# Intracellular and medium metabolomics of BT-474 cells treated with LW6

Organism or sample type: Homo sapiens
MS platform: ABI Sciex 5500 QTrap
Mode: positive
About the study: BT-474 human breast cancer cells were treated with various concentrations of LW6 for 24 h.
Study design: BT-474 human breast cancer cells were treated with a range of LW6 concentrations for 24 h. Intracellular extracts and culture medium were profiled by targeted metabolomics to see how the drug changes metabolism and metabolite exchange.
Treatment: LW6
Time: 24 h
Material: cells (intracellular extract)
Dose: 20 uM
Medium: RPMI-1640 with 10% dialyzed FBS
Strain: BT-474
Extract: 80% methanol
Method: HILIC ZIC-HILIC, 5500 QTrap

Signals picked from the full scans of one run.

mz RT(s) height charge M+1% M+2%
69.070 263 2.9e6 - - -
86.096 264 3.1e6 - - -
69.070 293 8.3e4 - - -
122.027 357 7.9e4 - - -
90.055 380 8.1e6 - - -
76.039 416 2.5e6 - - -
60.080 599 6.2e5 - - -
60.080 723 8.1e3 - - -
